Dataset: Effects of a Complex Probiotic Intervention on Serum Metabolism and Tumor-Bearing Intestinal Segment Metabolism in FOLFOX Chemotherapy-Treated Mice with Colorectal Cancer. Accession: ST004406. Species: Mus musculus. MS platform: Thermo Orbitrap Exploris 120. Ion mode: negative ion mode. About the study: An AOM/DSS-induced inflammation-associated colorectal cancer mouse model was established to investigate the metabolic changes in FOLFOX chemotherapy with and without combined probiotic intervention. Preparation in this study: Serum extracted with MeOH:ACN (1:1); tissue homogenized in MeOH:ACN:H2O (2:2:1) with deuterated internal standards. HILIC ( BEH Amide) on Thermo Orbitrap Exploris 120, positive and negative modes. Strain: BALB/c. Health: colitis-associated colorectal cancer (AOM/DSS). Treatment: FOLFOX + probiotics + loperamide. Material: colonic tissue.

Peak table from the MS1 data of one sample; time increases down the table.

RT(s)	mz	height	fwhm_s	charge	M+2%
198	450.921	1.5e5	3	-	-
198	567.004	1.5e5	16	-	-
198	194.905	1.2e5	5	-	-
198	630.901	1.2e5	3	-	-
199	252.045	3.6e5	3	-	-
199	604.018	2.6e5	3	-	-
199	329.986	2.1e5	14	-	-
199	688.940	1.2e5	14	-	-
199	334.048	5.2e5	3	-	-
199	416.051	4.1e5	3	-	-
199	122.022	4.0e5	11	-	-
199	320.996	2.1e5	7	-	-
200	246.108	1.3e6	3	-	-
200	75.008	1.2e6	3	-	-
200	152.044	1.1e6	3	-	-
200	127.001	1.1e6	7	-	-
200	633.033	1.1e6	11	1	-
200	728.042	1.1e6	3	1	-
200	447.118	1.0e6	2	-	-
200	87.008	1.0e6	3	-	-
200	365.115	9.8e5	2	-	-
200	263.096	9.8e5	3	-	-
200	172.957	9.7e5	3	-	-
200	622.078	9.4e5	3	1	-
200	482.034	8.5e5	4	-	-
200	99.008	8.1e5	3	-	-
200	155.001	8.0e5	3	-	-
200	173.008	7.9e5	3	-	-
200	738.997	7.8e5	13	-	-
200	154.947	7.4e5	3	-	-
200	155.020	7.1e5	3	-	-
200	529.120	7.0e5	2	-	-
200	147.029	6.8e5	3	-	-
200	187.108	5.8e5	2	-	-
200	810.045	5.5e5	3	-	-
200	670.000	5.5e5	3	-	-
200	704.081	5.4e5	3	-	-
200	158.009	5.2e5	3	-	-
200	551.102	5.1e5	2	-	-
200	154.036	4.9e5	19	-	-
200	190.035	4.8e5	3	-	-
200	400.031	4.7e5	4	-	-
200	752.003	4.7e5	3	-	-
200	119.016	4.5e5	3	-	-
200	611.123	4.4e5	2	-	-
200	182.031	4.4e5	3	-	-
200	173.017	4.3e5	3	-	-
200	179.038	3.9e5	3	-	-
200	94.980	3.6e5	3	-	-
200	750.024	3.5e5	3	-	-
200	634.476	3.5e5	5	-	-
200	622.496	3.4e5	4	-	-
200	716.480	3.2e5	3	-	-
200	675.478	3.1e5	5	2	-
200	593.474	3.0e5	5	-	-
200	251.096	3.0e5	3	-	-
200	71.014	2.9e5	3	-	-
200	892.047	2.9e5	3	-	-
200	834.005	2.9e5	3	-	-
200	581.494	2.8e5	4	-	-
200	112.988	2.8e5	4	-	-
200	510.482	2.8e5	3	-	-
200	171.027	2.5e5	5	-	-
200	587.998	2.5e5	3	-	-
200	728.461	2.5e5	4	-	-
200	674.488	2.3e5	3	-	-
200	193.034	2.1e5	5	-	-
200	730.021	2.1e5	3	-	-
200	624.057	2.0e5	3	-	-
200	628.999	1.9e5	3	-	-
200	715.036	1.9e5	11	-	-
200	111.008	1.9e5	4	-	-
200	185.020	1.9e5	3	-	-
200	133.014	1.8e5	4	-	-
200	291.006	1.8e5	3	-	-
200	137.024	1.8e5	4	-	-
200	552.472	1.7e5	5	-	-
200	115.003	1.7e5	5	-	-
200	165.040	1.6e5	5	-	-
200	711.004	1.6e5	3	-	-
200	373.009	1.5e5	5	-	-
200	155.032	1.5e5	7	-	-
200	832.027	1.5e5	3	-	-
200	553.009	1.5e5	9	-	-
200	745.500	1.4e5	3	-	-
200	663.998	1.4e5	3	-	-
200	82.004	1.3e5	5	-	-
200	540.492	1.3e5	4	-	-
200	691.983	1.3e5	5	-	-
200	757.481	1.3e5	5	-	-
200	89.037	1.3e5	3	-	-
201	564.036	1.2e6	4	1	-
201	200.053	1.2e6	4	-	-
201	562.057	9.8e5	3	-	-
201	171.077	5.3e5	3	-	-
201	668.021	5.0e5	3	-	-
201	586.018	4.5e5	4	-	-
201	233.029	3.8e5	3	-	-
201	274.039	3.7e5	4	-	-
201	663.497	3.5e5	4	-	-
201	232.093	3.4e5	3	-	-
201	633.487	3.3e5	4	-	-
201	644.060	2.9e5	3	-	-
201	504.015	2.8e5	4	-	-
201	704.499	2.7e5	4	-	-
201	282.056	2.4e5	3	-	-
201	539.503	2.1e5	3	-	-
201	903.002	2.0e5	11	-	-
201	422.013	1.9e5	5	-	-
201	812.023	1.9e5	3	-	-
201	686.469	1.8e5	5	-	-
201	214.043	1.7e5	4	-	-
201	337.235	1.5e5	5	-	-
201	363.250	1.4e5	7	-	-
201	857.969	1.4e5	3	-	-
201	769.462	1.4e5	5	-	-
201	658.438	1.3e5	5	-	-
201	775.966	1.2e5	3	-	-
201	773.984	1.2e5	4	-	-
201	894.029	1.2e5	3	-	-
201	124.001	1.1e5	6	-	-
201	551.484	3.4e5	5	-	-
201	592.485	3.3e5	5	-	-
201	364.058	2.7e5	3	-	-
201	580.505	2.4e5	3	-	-
201	604.466	2.3e5	5	-	-
201	645.469	2.2e5	4	-	-
201	687.458	2.1e5	5	-	-
201	446.061	2.0e5	3	-	-
201	563.464	1.9e5	5	-	-
201	646.456	1.9e5	5	-	-
201	116.972	1.4e5	7	-	-
201	340.010	1.3e5	3	-	-
201	657.449	1.3e5	4	-	-
201	386.040	1.3e5	3	-	-
201	622.997	1.2e5	5	-	-
201	522.463	1.2e5	6	-	-
201	717.471	1.2e5	3	-	-
201	740.442	1.1e5	4	-	-
201	699.440	1.1e5	5	-	-
201	634.977	1.1e5	4	-	-
202	191.066	6.8e5	3	-	-
202	696.987	6.2e5	13	-	-
202	778.990	3.0e5	12	-	-
202	692.936	2.7e5	11	-	-
202	709.977	2.2e5	11	-	-
202	733.938	2.1e5	11	-	-
202	700.954	1.8e5	11	-	-
202	652.435	1.4e5	7	-	-
202	822.002	1.3e5	11	-	-
203	516.950	8.4e5	10	-	-
203	586.972	6.8e5	11	-	-
203	286.972	6.1e5	11	-	-
203	434.947	4.5e5	11	-	-
203	131.034	3.0e5	4	-	-
203	352.944	2.6e5	15	-	-
203	581.912	2.3e5	9	-	-
203	548.926	2.2e5	9	-	-
203	540.911	2.1e5	9	-	-
203	546.472	1.9e5	12	-	-
203	628.474	1.8e5	11	-	-
203	662.907	1.8e5	9	-	-
203	744.909	1.7e5	13	-	-
203	810.880	1.7e5	11	-	-
203	716.896	1.5e5	7	-	-
203	763.959	1.3e5	9	-	-
203	646.875	1.2e5	9	-	-
203	675.896	1.2e5	10	-	-
203	131.046	6.5e5	3	-	-
203	146.082	4.2e5	3	-	-
203	347.032	3.4e5	3	-	-
203	302.121	2.3e5	3	-	-
203	681.958	2.0e5	9	-	-
203	634.894	1.2e5	7	-	-
204	545.970	6.5e5	12	-	-
204	85.029	5.4e5	3	-	-
204	565.967	5.4e5	11	-	-
204	429.036	4.0e5	3	-	-
204	668.975	3.0e5	9	-	-
204	868.923	2.4e5	11	1	-
204	663.915	2.4e5	11	-	-
204	654.093	2.4e5	3	-	-
204	659.949	2.3e5	11	-	-
204	926.964	2.0e5	11	-	-
204	697.993	1.9e5	12	-	-
204	511.040	1.8e5	3	-	-
204	736.097	1.5e5	3	-	-
204	575.492	1.4e5	11	-	-
204	688.974	1.4e5	11	-	-
204	270.941	1.2e5	13	-	-
204	183.027	1.2e5	3	-	-
204	619.450	1.2e5	7	-	-
204	114.936	1.2e5	53	-	-
204	822.978	1.1e5	13	-	-
205	141.010	6.6e5	4	-	-
205	762.958	6.0e5	12	-	-
205	627.973	4.3e5	11	1	-
205	606.968	4.1e5	11	-	-
205	577.946	4.1e5	11	-	-
205	204.970	4.1e5	11	-	-
205	123.902	4.0e5	84	-	-
205	651.934	3.8e5	9	-	-
205	821.000	3.5e5	12	-	-
205	720.949	3.3e5	10	-	-
205	142.995	3.1e5	12	-	-
205	802.950	3.0e5	12	1	-
205	528.930	2.8e5	9	2	-
205	647.970	2.6e5	10	-	-
205	671.932	2.2e5	11	-	-
205	745.917	1.8e5	11	-	-
205	607.470	1.4e5	10	-	-
205	570.433	1.3e5	7	-	-
205	616.493	1.2e5	12	-	-
205	757.899	1.2e5	7	-	-
205	774.938	1.2e5	9	-	-
205	710.476	1.1e5	11	-	-
205	525.467	1.1e5	8	-	-
205	121.029	1.1e6	3	-	-
205	368.975	9.8e5	14	1	-
205	557.951	5.2e5	9	-	-
205	639.953	4.6e5	9	2	-
205	524.965	3.7e5	9	-	-
205	618.949	3.6e5	9	-	-
205	844.961	3.5e5	11	1	-
205	483.964	2.5e5	8	-	-
205	589.928	2.4e5	11	-	-
205	658.972	2.4e5	13	-	-
205	553.986	2.3e5	11	-	-
205	630.929	2.1e5	8	-	-
205	587.473	1.9e5	12	-	-
205	599.454	1.9e5	9	2	-
205	512.984	1.8e5	11	-	-
205	728.877	1.7e5	8	-	-
205	495.944	1.6e5	9	-	-
205	635.960	1.1e5	7	-	-
205	712.931	1.1e5	7	-	-
206	598.952	1.2e6	11	1	-
206	614.984	1.1e6	13	1	-
206	680.955	1.1e6	12	-	-
206	591.022	5.6e5	13	-	-
206	704.916	4.9e5	9	1	-
206	622.914	4.7e5	10	-	-
206	638.945	4.6e5	11	-	-
206	504.969	4.2e5	12	-	-
206	786.919	3.8e5	10	1	-
206	657.997	3.3e5	13	-	-
206	202.083	2.4e5	3	-	-
206	227.066	2.3e5	3	-	-
206	249.996	2.1e5	3	-	-
206	884.953	2.1e5	11	-	-
206	475.948	1.9e5	11	-	-
206	451.982	1.7e5	13	-	-
206	100.985	1.7e5	15	-	-
206	669.475	1.5e5	11	-	-
206	739.999	1.5e5	13	-	-
206	558.452	1.5e5	9	-	-
206	585.934	1.3e5	9	-	-
206	642.911	1.3e5	11	-	-
206	681.456	1.3e5	8	-	-
206	505.470	1.2e5	8	-	-
206	860.993	1.2e5	11	-	-
206	601.907	1.2e5	7	-	-
207	305.044	7.3e5	10	1	-
207	239.076	5.1e5	4	-	-
207	610.933	3.6e5	9	-	-
207	569.932	3.5e5	11	-	-
207	536.946	3.2e5	9	-	-
207	594.988	2.2e5	11	-	-
207	232.093	1.8e5	4	-	-
207	606.939	1.7e5	9	-	-
207	826.911	1.6e5	13	-	-
207	565.938	1.6e5	9	-	-
207	242.051	1.4e5	3	-	-
207	553.957	1.3e5	9	-	-
207	778.934	1.2e5	7	-	-
207	950.925	1.2e5	11	-	-
207	618.919	1.2e5	9	-	-
207	611.435	1.1e5	9	-	-
207	908.913	1.1e5	9	-	-
207	578.449	1.1e5	10	-	-
207	156.027	5.6e5	3	-	-
207	101.980	4.7e5	15	-	-
207	309.039	2.2e5	3	-	-
207	556.942	1.9e5	13	-	-
207	145.970	1.2e5	11	-	-
207	740.973	1.2e5	9	-	-
207	626.936	1.2e5	9	-	-
207	511.994	1.1e5	9	-	-
208	194.905	2.2e5	7	-	-
208	573.954	1.6e5	9	-	-
208	594.959	1.6e5	8	-	-
208	647.940	1.4e5	8	-	-
208	524.937	1.3e5	9	-	-
208	577.919	1.3e5	9	-	-
208	654.919	1.2e5	8	-	-
208	521.100	1.1e5	6	-	-
208	712.963	1.1e5	7	-	-
209	590.965	5.3e5	9	1	-
209	672.969	3.7e5	9	1	-
209	161.056	3.4e5	3	-	-
209	472.002	2.0e5	10	-	-
209	246.033	1.3e5	3	-	-
209	577.968	1.2e5	7	-	-
209	164.038	2.7e5	5	-	-
209	614.929	2.0e5	9	-	-
209	413.960	1.5e5	8	-	-
210	105.037	5.4e5	3	-	-
210	426.960	3.8e5	9	-	-
210	218.077	2.9e5	3	-	-
210	248.998	2.7e5	3	-	-
210	548.955	2.5e5	8	-	-
210	466.952	2.5e5	8	-	-
210	696.929	2.0e5	9	-	-
210	495.964	1.8e5	8	-	-
210	331.001	1.7e5	3	-	-
210	246.041	1.4e5	4	-	-
210	413.005	1.4e5	3	-	-
210	166.996	1.3e5	3	-	-
210	302.947	1.2e5	16	-	-
210	532.926	1.2e5	9	-	-
210	331.958	1.2e5	9	-	-
211	508.963	4.6e5	10	-	-
211	344.957	3.4e5	17	-	-
211	389.999	2.6e5	15	-	-
211	204.033	1.8e5	3	-	-
211	429.992	1.8e5	8	-	-
211	384.949	1.8e5	9	-	-
211	447.033	1.5e5	17	-	-
211	347.989	1.5e5	9	-	-
211	529.036	1.3e5	7	-	-
211	161.045	9.0e5	4	1	-
211	390.100	3.1e5	3	-	-
211	301.043	2.3e5	3	-	-
211	472.104	1.5e5	3	-	-
211	228.098	1.2e5	3	-	-
212	308.097	1.2e6	3	1	-
212	661.039	3.7e5	3	1	-
212	320.055	3.2e5	9	1	-
212	743.042	2.7e5	3	-	-
212	683.021	1.7e5	3	-	-
212	719.082	1.3e5	3	-	-
213	309.067	1.2e6	5	1	-
213	473.072	1.1e6	5	1	-
213	413.051	9.4e5	4	1	-
213	331.049	9.4e5	5	1	-
213	495.054	7.0e5	5	-	-
213	395.114	6.8e5	3	-	-
213	477.117	6.3e5	3	1	-
213	127.051	6.0e5	4	-	-
213	555.075	5.3e5	4	1	-
213	559.120	5.2e5	3	-	-
213	579.036	4.2e5	4	1	-
213	499.099	3.5e5	3	-	-
213	577.057	3.3e5	4	1	-
213	497.034	3.2e5	4	-	-
213	581.102	3.0e5	2	-	-
213	371.041	3.0e5	5	-	-
213	202.082	2.9e5	3	-	-
213	641.123	2.8e5	2	-	-
213	637.078	2.8e5	3	-	-
213	417.096	2.7e5	3	-	-
213	335.093	2.4e5	3	-	-
213	286.101	2.3e5	4	-	-
213	429.025	2.1e5	8	-	-
213	511.028	1.8e5	7	-	-
213	563.165	1.8e5	2	-	-
213	665.084	1.7e5	3	-	-
213	601.018	1.7e5	4	-	-
213	319.077	1.7e5	3	-	-
213	476.047	1.6e5	6	-	-
213	229.043	1.6e5	5	-	-
213	394.044	1.4e5	7	-	-
213	146.059	1.4e5	3	-	-
213	663.105	1.4e5	3	-	-
213	519.016	1.4e5	5	-	-
213	528.203	1.3e5	3	-	-
213	595.010	1.3e5	6	-	-
213	583.082	1.3e5	3	-	-
213	337.088	1.3e5	3	-	-
213	241.046	1.2e5	33	-	-
213	677.012	1.2e5	5	-	-
213	437.013	1.2e5	5	-	-
213	416.026	1.1e5	7	-	-
213	289.038	2.5e5	5	-	-
213	347.022	1.6e5	9	-	-
213	265.020	1.4e5	9	-	-
213	142.998	1.4e5	6	-	-
213	407.044	1.2e5	8	-	-
213	334.023	1.1e5	5	-	-
214	272.085	1.2e6	5	1	-
214	231.059	4.4e5	5	-	-
214	102.056	3.8e5	4	-	-
214	372.025	1.5e5	7	-	-
214	144.027	1.3e5	7	-	-
214	108.093	1.3e5	3	-	-
214	518.094	1.2e5	4	-	-
215	216.023	9.0e5	8	-	-
215	186.038	7.4e5	7	-	-
215	299.096	4.3e5	5	-	-
215	258.070	2.3e5	6	-	-
